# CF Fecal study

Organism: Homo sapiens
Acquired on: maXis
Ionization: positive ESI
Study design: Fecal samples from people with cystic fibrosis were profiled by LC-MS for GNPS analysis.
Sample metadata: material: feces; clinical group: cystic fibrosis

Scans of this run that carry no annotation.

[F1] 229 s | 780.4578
mz = np.array([111.0445, 133.0850, 155.0694, 177.1129, 213.1205, 221.1413, 243.1299, 763.4311, 764.4345, 780.4598])
intensity = np.array([6, 22, 8, 8, 6, 5, 5, 33, 17, 100])

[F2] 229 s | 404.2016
mz = np.array([177.1117, 180.0726, 230.1118, 305.1554, 347.1680, 371.1956, 391.1914, 393.2089, 393.7152, 404.2013])
intensity = np.array([8, 8, 14, 10, 10, 9, 11, 26, 15, 100])

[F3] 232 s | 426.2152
mz = np.array([133.0863, 155.0721, 252.1257, 261.1304, 274.1432, 305.1538, 415.2220, 415.7218, 419.2229, 426.2147])
intensity = np.array([11, 9, 17, 9, 16, 13, 35, 19, 16, 100])

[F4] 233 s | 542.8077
mz = np.array([133.0865, 177.1117, 305.1576, 349.1818, 523.3021, 523.8030, 531.8170, 534.2937, 534.7938, 535.2928])
intensity = np.array([54, 26, 18, 23, 33, 22, 19, 100, 51, 25])

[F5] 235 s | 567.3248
mz = np.array([133.0871, 177.1134, 261.1302, 271.0602, 287.1524, 305.1550, 452.2528, 556.3069, 556.8071, 557.3155])
intensity = np.array([47, 26, 29, 100, 35, 25, 28, 66, 62, 27])

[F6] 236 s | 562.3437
mz = np.array([133.0863, 305.1575, 481.2616, 545.3178, 545.8203, 546.3161, 553.8284, 554.3329, 556.3102, 556.8062])
intensity = np.array([46, 18, 18, 43, 35, 17, 39, 29, 100, 47])

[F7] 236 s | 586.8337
mz = np.array([133.0862, 137.0585, 177.1118, 221.1377, 239.1480, 567.3295, 567.8307, 576.3434, 578.3186, 578.8214])
intensity = np.array([41, 24, 39, 28, 28, 28, 28, 35, 100, 62])

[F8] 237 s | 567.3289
mz = np.array([133.0858, 175.0976, 177.1112, 239.1495, 243.1225, 283.1744, 287.1469, 331.1742, 556.3085, 556.8129])
intensity = np.array([100, 29, 61, 33, 29, 22, 32, 23, 31, 24])

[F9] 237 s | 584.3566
mz = np.array([133.0864, 305.1582, 393.2095, 437.2340, 567.3289, 567.8314, 575.8406, 576.3445, 578.3201, 578.8225])
intensity = np.array([24, 16, 15, 17, 29, 25, 46, 29, 100, 23])

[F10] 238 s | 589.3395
mz = np.array([133.0863, 177.1117, 199.0952, 287.1516, 305.1568, 331.1768, 349.1855, 578.3191, 578.8224, 589.3309])
intensity = np.array([76, 69, 24, 20, 22, 27, 26, 53, 38, 100])

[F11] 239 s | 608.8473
mz = np.array([133.0868, 177.1129, 589.3401, 589.8431, 597.8549, 598.3556, 600.3351, 600.8353, 601.3349, 608.8426])
intensity = np.array([69, 35, 25, 33, 54, 49, 93, 100, 37, 55])

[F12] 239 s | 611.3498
mz = np.array([133.0862, 177.1125, 393.2086, 437.2364, 600.3367, 600.8360, 601.3360, 608.3193, 608.8416, 609.3474])
intensity = np.array([54, 34, 25, 21, 100, 65, 33, 28, 57, 46])

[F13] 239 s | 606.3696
mz = np.array([133.0868, 177.1128, 393.2096, 589.3426, 589.8463, 597.8566, 598.3588, 600.3324, 600.8354, 606.3696])
intensity = np.array([48, 34, 27, 47, 30, 100, 59, 99, 55, 33])

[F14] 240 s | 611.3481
mz = np.array([133.0862, 177.1129, 239.1488, 305.1587, 349.1829, 360.2047, 600.3321, 600.8354, 608.8400, 609.3409])
intensity = np.array([100, 90, 40, 34, 29, 27, 70, 68, 36, 33])

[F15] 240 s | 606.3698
mz = np.array([133.0857, 177.1128, 305.1564, 437.2395, 481.2590, 589.8481, 597.8575, 598.3568, 600.3326, 600.8326])
intensity = np.array([77, 30, 31, 43, 33, 29, 41, 55, 100, 31])

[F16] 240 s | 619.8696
mz = np.array([133.0864, 177.1134, 195.1243, 239.1476, 243.1228, 437.2339, 540.0088, 611.3572, 611.8561, 619.8688])
intensity = np.array([100, 49, 28, 29, 24, 30, 28, 47, 33, 65])

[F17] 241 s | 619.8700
mz = np.array([133.0860, 155.0712, 177.1125, 261.1321, 283.1741, 437.2370, 540.0053, 611.3526, 611.8541, 619.8702])
intensity = np.array([100, 21, 55, 21, 19, 25, 30, 33, 34, 65])

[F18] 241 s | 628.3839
mz = np.array([133.0863, 177.1130, 437.2346, 611.3554, 619.8711, 620.3710, 620.8701, 622.3467, 622.8470, 628.3808])
intensity = np.array([59, 23, 21, 42, 67, 70, 26, 100, 53, 42])

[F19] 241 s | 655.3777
mz = np.array([111.0425, 133.0865, 177.1119, 644.3608, 644.8608, 645.3645, 652.3427, 652.8693, 653.3748, 653.8746])
intensity = np.array([25, 83, 30, 97, 65, 27, 35, 85, 100, 49])

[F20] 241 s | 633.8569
mz = np.array([133.0862, 177.1121, 437.2395, 622.3475, 622.8505, 623.3514, 630.3286, 630.8527, 631.3582, 633.8481])
intensity = np.array([96, 65, 34, 74, 44, 32, 34, 79, 37, 100])

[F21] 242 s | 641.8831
mz = np.array([113.0603, 133.0864, 134.0896, 155.0697, 177.1133, 239.1496, 261.1311, 633.3712, 633.8695, 641.8824])
intensity = np.array([24, 100, 22, 26, 37, 36, 25, 39, 50, 64])

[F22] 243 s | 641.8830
mz = np.array([133.0870, 155.0748, 177.1123, 305.1573, 349.1823, 415.2555, 481.2595, 633.3676, 633.8721, 641.8806])
intensity = np.array([100, 15, 51, 19, 17, 17, 24, 35, 32, 57])

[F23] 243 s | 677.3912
mz = np.array([133.0857, 177.1115, 213.1250, 666.3724, 666.8762, 667.3758, 674.3559, 674.8796, 675.3835, 675.8870])
intensity = np.array([60, 52, 31, 100, 43, 38, 26, 97, 71, 38])

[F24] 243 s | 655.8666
mz = np.array([133.0867, 177.1129, 437.2363, 644.3603, 644.8613, 645.3633, 652.8716, 653.3727, 653.8765, 655.8619])
intensity = np.array([64, 31, 22, 53, 42, 32, 66, 33, 27, 100])

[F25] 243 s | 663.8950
mz = np.array([111.0439, 133.0862, 155.0692, 177.1125, 327.2018, 437.2390, 481.2598, 655.3814, 655.8834, 663.8979])
intensity = np.array([25, 97, 22, 57, 23, 31, 24, 48, 42, 100])

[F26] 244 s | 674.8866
mz = np.array([133.0863, 177.1124, 663.8947, 664.3961, 666.3738, 666.8745, 667.3743, 672.4096, 672.9136, 674.8828])
intensity = np.array([100, 42, 62, 47, 79, 59, 31, 28, 33, 97])

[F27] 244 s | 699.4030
mz = np.array([133.0868, 177.1129, 481.2665, 688.3865, 688.8900, 689.3874, 696.3666, 696.8934, 697.3972, 697.9021])
intensity = np.array([57, 32, 20, 33, 25, 33, 33, 100, 79, 27])

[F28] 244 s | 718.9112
mz = np.array([133.0860, 177.1125, 239.1456, 283.1740, 437.2375, 708.4273, 710.3990, 716.4340, 716.9359, 718.9105])
intensity = np.array([100, 44, 31, 42, 28, 30, 29, 38, 59, 58])

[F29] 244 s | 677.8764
mz = np.array([133.0869, 177.1121, 437.2338, 481.2617, 666.3741, 666.8726, 674.8849, 675.3878, 675.8879, 677.8746])
intensity = np.array([52, 34, 20, 21, 53, 35, 72, 54, 29, 100])

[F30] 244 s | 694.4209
mz = np.array([133.0862, 177.1118, 437.2382, 685.9051, 686.4109, 686.9123, 688.3851, 688.8851, 689.3906, 694.4225])
intensity = np.array([100, 42, 23, 76, 85, 25, 72, 43, 24, 90])

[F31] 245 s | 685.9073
mz = np.array([133.0861, 155.0712, 177.1129, 239.1475, 243.1226, 375.2023, 481.2600, 677.3925, 677.8954, 685.9081])
intensity = np.array([95, 16, 66, 22, 14, 18, 19, 21, 18, 100])

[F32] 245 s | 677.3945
mz = np.array([133.0868, 177.1133, 213.1224, 221.1393, 327.1956, 371.2301, 666.3727, 674.3570, 674.8846, 677.3884])
intensity = np.array([100, 46, 20, 21, 28, 22, 20, 19, 37, 91])

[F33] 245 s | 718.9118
mz = np.array([133.0861, 177.1119, 707.9222, 708.4236, 708.9286, 710.3995, 710.9006, 716.4330, 716.9378, 718.9100])
intensity = np.array([71, 38, 37, 41, 26, 40, 22, 51, 32, 100])

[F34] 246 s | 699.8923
mz = np.array([133.0857, 177.1140, 481.2595, 688.3884, 688.8861, 689.3866, 696.8948, 697.3983, 697.8997, 699.8872])
intensity = np.array([57, 23, 20, 32, 26, 17, 64, 54, 20, 100])

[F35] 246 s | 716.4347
mz = np.array([133.0866, 177.1120, 261.1316, 481.2588, 707.9215, 708.4213, 708.9226, 710.3985, 710.9006, 716.4316])
intensity = np.array([100, 51, 21, 23, 72, 52, 39, 68, 50, 94])

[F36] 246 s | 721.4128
mz = np.array([133.0870, 177.1120, 481.2638, 710.3973, 710.9001, 711.4031, 718.3784, 718.9093, 719.4124, 719.9117])
intensity = np.array([45, 30, 20, 37, 33, 20, 28, 100, 65, 37])

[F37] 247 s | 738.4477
mz = np.array([133.0870, 177.1125, 349.1825, 393.2061, 481.2617, 729.9348, 730.4310, 732.4101, 732.9144, 738.4501])
intensity = np.array([100, 46, 21, 24, 30, 28, 32, 32, 24, 62])

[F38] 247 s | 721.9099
mz = np.array([133.0854, 177.1129, 263.1373, 481.2618, 710.3961, 710.8982, 718.9099, 719.4118, 719.9124, 721.8997])
intensity = np.array([66, 36, 22, 29, 58, 25, 71, 66, 33, 100])

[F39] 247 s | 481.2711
mz = np.array([133.0858, 177.1127, 195.1228, 239.1487, 283.1754, 287.1501, 327.2013, 371.2263, 415.2566, 459.2798])
intensity = np.array([100, 56, 25, 21, 29, 21, 29, 32, 54, 38])

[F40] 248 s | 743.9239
mz = np.array([133.0868, 177.1125, 305.1569, 393.2108, 732.4188, 732.9152, 733.4139, 740.9257, 741.4250, 741.9265])
intensity = np.array([56, 38, 22, 26, 40, 39, 22, 50, 100, 57])

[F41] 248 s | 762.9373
mz = np.array([133.0857, 177.1117, 393.2113, 437.2319, 751.9446, 752.4501, 754.4204, 760.4602, 760.9630, 762.9371])
intensity = np.array([100, 34, 24, 20, 25, 27, 19, 56, 33, 76])

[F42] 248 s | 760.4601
mz = np.array([133.0865, 177.1126, 243.1248, 261.1339, 525.2889, 569.3027, 751.9435, 752.4483, 754.4247, 760.4628])
intensity = np.array([100, 42, 29, 21, 31, 22, 42, 58, 52, 72])

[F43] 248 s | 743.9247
mz = np.array([133.0854, 177.1107, 221.1383, 283.1749, 327.2026, 525.2799, 740.9218, 741.4199, 741.9323, 743.9140])
intensity = np.array([100, 74, 43, 27, 35, 30, 58, 83, 37, 90])

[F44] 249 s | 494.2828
mz = np.array([133.0858, 151.0963, 177.1124, 195.1269, 199.0997, 221.1377, 239.1496, 283.1753, 327.1992, 415.2529])
intensity = np.array([100, 14, 52, 16, 14, 19, 17, 17, 21, 17])

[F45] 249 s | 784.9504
mz = np.array([133.0865, 177.1129, 349.1833, 437.2364, 481.2633, 525.2846, 773.9670, 782.4709, 782.9747, 784.9448])
intensity = np.array([95, 43, 22, 27, 22, 22, 33, 50, 54, 100])

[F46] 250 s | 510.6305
mz = np.array([133.0857, 177.1116, 195.1239, 221.1393, 239.1490, 283.1711, 327.2000, 371.2290, 415.2482, 481.2626])
intensity = np.array([100, 65, 23, 38, 25, 27, 27, 26, 34, 19])

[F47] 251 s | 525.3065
mz = np.array([111.0453, 133.0862, 137.0598, 177.1125, 221.1376, 265.1642, 287.1483, 327.2017, 371.2276, 459.2786])
intensity = np.array([21, 100, 19, 71, 23, 16, 21, 22, 17, 15])

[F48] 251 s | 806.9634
mz = np.array([133.0854, 177.1131, 195.1234, 415.2572, 419.2340, 525.2870, 526.2905, 804.4900, 804.9843, 806.9581])
intensity = np.array([100, 62, 14, 21, 18, 16, 17, 30, 20, 45])

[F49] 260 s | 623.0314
mz = np.array([146.0924, 309.9467, 333.9508, 393.9745, 455.9905, 475.9956, 477.9883, 540.0038, 558.0156, 623.0295])
intensity = np.array([31, 25, 28, 33, 46, 82, 32, 100, 37, 90])

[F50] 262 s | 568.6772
mz = np.array([133.0861, 144.0770, 166.0896, 175.0974, 177.1127, 188.1029, 199.1261, 221.1379, 243.1497, 265.1673])
intensity = np.array([62, 16, 30, 18, 100, 21, 27, 42, 28, 25])

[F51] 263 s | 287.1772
mz = np.array([144.1012, 151.1127, 169.1239, 229.1448, 244.1373, 270.0541, 272.1358, 285.0737, 285.2760])
intensity = np.array([60, 45, 84, 100, 86, 60, 44, 76, 46])

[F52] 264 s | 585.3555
mz = np.array([133.0852, 177.1125, 210.1163, 221.1367, 243.1503, 256.1651, 265.1623, 343.1647, 344.1711, 464.2150])
intensity = np.array([55, 38, 15, 29, 25, 13, 19, 100, 14, 16])

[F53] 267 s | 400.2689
mz = np.array([99.0828, 144.1023, 197.1519, 276.1205, 397.3098, 398.2492, 398.3004, 400.2686])
intensity = np.array([12, 5, 16, 5, 3, 10, 6, 100])

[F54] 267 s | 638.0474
mz = np.array([102.0668, 117.0915, 124.0820, 133.0859, 146.0931, 177.1120, 199.1254, 221.1385, 243.1531, 265.1646])
intensity = np.array([16, 17, 28, 100, 26, 87, 33, 43, 22, 36])

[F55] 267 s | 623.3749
mz = np.array([133.0855, 146.0942, 155.0989, 177.1119, 199.1238, 221.1365, 243.1524, 265.1630, 475.9930, 540.0051])
intensity = np.array([41, 27, 31, 100, 43, 55, 39, 18, 19, 45])

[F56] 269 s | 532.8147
mz = np.array([102.0673, 133.0872, 144.0770, 146.0941, 155.0976, 177.1124, 199.1260, 221.1369, 222.1422, 243.1523])
intensity = np.array([26, 67, 28, 48, 47, 100, 39, 54, 21, 31])

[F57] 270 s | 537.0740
mz = np.array([124.0815, 133.0858, 146.0952, 155.0989, 168.1065, 177.1119, 199.1257, 221.1390, 265.1627, 483.3616])
intensity = np.array([22, 87, 52, 29, 21, 100, 25, 63, 23, 22])

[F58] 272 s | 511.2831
mz = np.array([133.0835, 144.1006, 146.0971, 177.1134, 188.1442, 201.1635, 221.1338, 242.1372, 331.1896, 511.2819])
intensity = np.array([7, 10, 8, 10, 7, 5, 8, 5, 6, 100])

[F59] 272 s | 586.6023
mz = np.array([102.0674, 133.0865, 146.0945, 155.0989, 168.1069, 177.1128, 199.1240, 221.1400, 243.1504, 265.1634])
intensity = np.array([27, 98, 27, 24, 34, 100, 38, 82, 24, 30])

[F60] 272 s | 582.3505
mz = np.array([102.0675, 124.0808, 133.0861, 146.0935, 155.0981, 177.1125, 199.1246, 221.1380, 243.1538, 265.1652])
intensity = np.array([27, 28, 100, 20, 39, 88, 38, 42, 24, 29])
